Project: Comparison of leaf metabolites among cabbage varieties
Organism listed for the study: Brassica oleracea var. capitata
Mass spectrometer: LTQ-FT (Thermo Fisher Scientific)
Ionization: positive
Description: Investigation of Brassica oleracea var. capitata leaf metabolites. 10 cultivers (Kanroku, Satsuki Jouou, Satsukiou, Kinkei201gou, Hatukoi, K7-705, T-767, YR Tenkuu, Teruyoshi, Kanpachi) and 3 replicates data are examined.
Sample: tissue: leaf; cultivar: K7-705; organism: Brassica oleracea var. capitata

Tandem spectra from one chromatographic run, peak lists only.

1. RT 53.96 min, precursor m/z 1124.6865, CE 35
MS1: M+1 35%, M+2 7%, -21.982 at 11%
(994.5234, 51)
(995.6141, 76)
(1038.7288, 42)
(1065.7144, 788)
(1066.6115, 999)
(1096.6698, 39)
(1105.7039, 156)
(1106.6610, 258)

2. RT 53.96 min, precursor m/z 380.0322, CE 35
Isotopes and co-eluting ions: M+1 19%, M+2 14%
(311.9471, 999)

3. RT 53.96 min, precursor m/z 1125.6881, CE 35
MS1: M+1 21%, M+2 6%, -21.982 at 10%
(995.6923, 37)
(996.7416, 80)
(1039.6152, 47)
(1066.1360, 102)
(1066.9449, 468)
(1067.6704, 999)
(1097.6689, 46)
(1106.7224, 73)
(1107.6691, 326)

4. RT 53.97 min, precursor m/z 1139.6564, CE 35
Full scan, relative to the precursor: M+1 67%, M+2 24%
(1010.5763, 36)
(1081.5680, 999)
(1121.6354, 392)

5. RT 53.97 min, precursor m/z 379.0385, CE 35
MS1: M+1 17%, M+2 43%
(310.0357, 399)
(310.9533, 999)

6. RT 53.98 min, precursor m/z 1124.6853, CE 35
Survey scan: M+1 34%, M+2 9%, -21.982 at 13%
(995.6272, 79)
(1038.6078, 50)
(1065.7415, 429)
(1066.6328, 999)
(1105.7971, 88)
(1106.6533, 238)

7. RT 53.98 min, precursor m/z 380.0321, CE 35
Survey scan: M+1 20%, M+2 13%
(311.9500, 999)

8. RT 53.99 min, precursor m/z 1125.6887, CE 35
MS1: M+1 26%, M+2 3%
(995.6902, 78)
(996.6010, 76)
(1039.5913, 52)
(1066.0144, 186)
(1066.8086, 999)
(1067.6548, 924)
(1096.7192, 41)
(1097.7224, 46)
(1106.5903, 237)
(1107.6282, 299)

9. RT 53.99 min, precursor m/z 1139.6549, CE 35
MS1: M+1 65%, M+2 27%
(1010.4558, 35)
(1053.6849, 31)
(1081.5886, 999)
(1111.6121, 30)
(1121.5804, 376)

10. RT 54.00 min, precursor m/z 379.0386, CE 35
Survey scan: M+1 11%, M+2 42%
(309.9925, 311)
(310.9803, 999)

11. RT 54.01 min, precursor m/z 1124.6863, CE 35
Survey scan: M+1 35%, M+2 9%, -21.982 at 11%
(994.5664, 47)
(995.6382, 66)
(1038.6492, 36)
(1065.6855, 680)
(1066.6575, 999)
(1096.6963, 34)
(1105.6730, 142)
(1106.6228, 270)

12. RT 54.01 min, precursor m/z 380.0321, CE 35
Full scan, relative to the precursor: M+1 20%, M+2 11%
(311.9161, 999)

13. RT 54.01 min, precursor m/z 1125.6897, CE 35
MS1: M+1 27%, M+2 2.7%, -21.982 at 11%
(995.5583, 71)
(996.5634, 56)
(1066.5723, 828)
(1067.6394, 999)
(1097.6156, 42)
(1106.5959, 177)
(1107.6543, 246)

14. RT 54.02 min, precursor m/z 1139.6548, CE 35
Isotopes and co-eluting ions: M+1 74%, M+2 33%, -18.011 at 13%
(1010.5270, 52)
(1053.6343, 38)
(1080.9857, 96)
(1081.5864, 999)
(1121.5933, 414)

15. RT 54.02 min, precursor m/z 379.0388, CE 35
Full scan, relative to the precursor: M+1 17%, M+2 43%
(309.9673, 310)
(310.9493, 999)

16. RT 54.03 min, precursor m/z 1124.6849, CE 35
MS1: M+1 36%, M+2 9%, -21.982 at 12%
(994.7029, 47)
(995.7247, 60)
(1038.7311, 35)
(1065.6414, 640)
(1066.6132, 999)
(1096.6976, 36)
(1105.6510, 149)
(1106.6482, 241)

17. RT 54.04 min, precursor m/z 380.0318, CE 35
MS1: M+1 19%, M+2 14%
(311.9205, 999)

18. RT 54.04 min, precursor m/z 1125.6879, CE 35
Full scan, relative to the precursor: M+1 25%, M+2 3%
(995.6138, 50)
(996.6528, 54)
(1039.5352, 46)
(1066.5585, 638)
(1067.6469, 999)
(1097.6077, 44)
(1106.6127, 151)
(1107.6869, 264)

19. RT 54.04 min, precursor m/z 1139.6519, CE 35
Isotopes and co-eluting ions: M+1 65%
(1010.5635, 34)
(1081.5881, 999)
(1121.6301, 365)

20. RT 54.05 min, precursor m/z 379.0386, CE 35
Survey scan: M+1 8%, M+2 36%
(310.0616, 398)
(310.9557, 999)

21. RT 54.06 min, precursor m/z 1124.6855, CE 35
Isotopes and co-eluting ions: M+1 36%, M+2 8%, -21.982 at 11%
(994.6016, 31)
(995.5481, 63)
(1038.7388, 44)
(1065.6412, 362)
(1066.6199, 999)
(1096.7448, 32)
(1105.8730, 119)
(1106.6836, 218)

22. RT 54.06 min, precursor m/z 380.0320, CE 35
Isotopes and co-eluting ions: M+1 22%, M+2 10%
(311.8928, 999)

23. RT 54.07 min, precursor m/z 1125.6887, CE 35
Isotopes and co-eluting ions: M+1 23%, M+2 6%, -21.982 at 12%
(995.6172, 46)
(996.6840, 81)
(1039.6355, 39)
(1066.0471, 91)
(1066.7784, 524)
(1067.6383, 999)
(1097.6926, 32)
(1106.8339, 121)
(1107.7079, 263)

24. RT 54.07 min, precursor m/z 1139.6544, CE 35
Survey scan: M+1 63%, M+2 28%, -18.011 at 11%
(1010.5297, 43)
(1081.5735, 999)
(1121.5862, 370)

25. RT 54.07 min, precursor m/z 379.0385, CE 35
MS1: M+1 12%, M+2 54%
(309.9807, 307)
(310.9437, 999)

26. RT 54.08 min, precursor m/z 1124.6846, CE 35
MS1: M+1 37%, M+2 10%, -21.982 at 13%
(994.5535, 64)
(995.6879, 78)
(1037.6025, 37)
(1038.6185, 36)
(1065.6475, 882)
(1066.6500, 999)
(1095.6344, 34)
(1096.5959, 32)
(1105.6313, 203)
(1106.6151, 250)

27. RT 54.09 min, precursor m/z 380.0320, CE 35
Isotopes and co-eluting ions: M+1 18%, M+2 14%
(311.3553, 88)
(311.9655, 999)

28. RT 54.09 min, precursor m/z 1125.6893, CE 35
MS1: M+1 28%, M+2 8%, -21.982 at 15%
(995.5966, 70)
(996.6666, 69)
(1038.6572, 31)
(1039.6467, 38)
(1066.6189, 937)
(1067.5837, 999)
(1096.6586, 35)
(1097.6699, 43)
(1106.5952, 195)
(1107.6418, 265)

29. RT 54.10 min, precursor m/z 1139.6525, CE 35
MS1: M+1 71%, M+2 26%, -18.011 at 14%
(1010.5293, 45)
(1053.5164, 30)
(1080.9502, 74)
(1081.5940, 999)
(1111.5322, 32)
(1121.5958, 388)

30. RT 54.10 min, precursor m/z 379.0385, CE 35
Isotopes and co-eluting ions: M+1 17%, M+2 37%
(309.9784, 323)
(310.9818, 999)

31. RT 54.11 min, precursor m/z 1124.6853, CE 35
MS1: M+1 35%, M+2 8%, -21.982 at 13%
(995.5448, 71)
(1038.7117, 37)
(1065.7661, 389)
(1066.6643, 999)
(1096.7339, 44)
(1105.8507, 97)
(1106.6838, 234)

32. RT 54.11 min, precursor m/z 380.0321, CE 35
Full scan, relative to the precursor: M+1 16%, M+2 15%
(311.9038, 999)

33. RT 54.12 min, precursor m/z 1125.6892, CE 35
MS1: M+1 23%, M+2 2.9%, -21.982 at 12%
(995.5696, 49)
(996.6458, 67)
(1039.6954, 42)
(1066.6338, 729)
(1067.6426, 999)
(1097.6196, 39)
(1106.6234, 159)
(1107.6235, 271)

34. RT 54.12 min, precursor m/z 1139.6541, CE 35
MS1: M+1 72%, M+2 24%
(1010.5524, 40)
(1081.5869, 999)
(1121.6388, 348)

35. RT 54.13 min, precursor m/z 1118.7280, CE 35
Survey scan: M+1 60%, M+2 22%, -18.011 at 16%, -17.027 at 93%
(408.6863, 102)
(454.9070, 63)
(501.0582, 66)
(524.5397, 79)
(575.2854, 76)
(587.8756, 81)
(588.5457, 94)
(606.2037, 83)
(628.4613, 54)
(672.4548, 138)
(713.4058, 67)
(729.9146, 228)
(732.1677, 163)
(762.6714, 89)
(765.1952, 80)
(779.1986, 343)
(781.6045, 141)
(828.8070, 97)
(893.8197, 127)
(895.8201, 137)
(910.7335, 88)
(914.5149, 79)
(948.4800, 105)
(957.3456, 82)
(961.8210, 92)
(962.4524, 107)
(980.6248, 157)
(998.9612, 239)
(1008.5914, 468)
(1019.6825, 121)
(1075.6893, 418)
(1089.7773, 393)
(1090.4792, 312)
(1091.5455, 999)
(1093.0143, 75)
(1103.0613, 75)

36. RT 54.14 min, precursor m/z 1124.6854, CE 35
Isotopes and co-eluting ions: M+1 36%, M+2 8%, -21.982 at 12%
(995.5073, 72)
(1038.6755, 38)
(1065.6256, 361)
(1066.6379, 999)
(1067.7125, 31)
(1096.6630, 35)
(1105.8286, 106)
(1106.6956, 230)

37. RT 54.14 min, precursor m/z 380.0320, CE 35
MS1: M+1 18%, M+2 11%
(311.9305, 999)

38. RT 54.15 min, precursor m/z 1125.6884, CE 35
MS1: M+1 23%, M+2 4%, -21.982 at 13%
(995.5275, 36)
(996.6155, 79)
(1038.5850, 31)
(1039.5763, 48)
(1066.0558, 83)
(1066.7814, 500)
(1067.6230, 999)
(1097.6578, 53)
(1106.7715, 136)
(1107.6417, 272)

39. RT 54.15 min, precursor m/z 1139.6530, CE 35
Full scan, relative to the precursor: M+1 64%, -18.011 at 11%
(1010.5791, 41)
(1053.5480, 34)
(1081.5547, 999)
(1121.5422, 356)

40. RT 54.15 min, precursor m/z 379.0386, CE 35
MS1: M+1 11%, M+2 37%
(310.0594, 353)
(310.9816, 999)
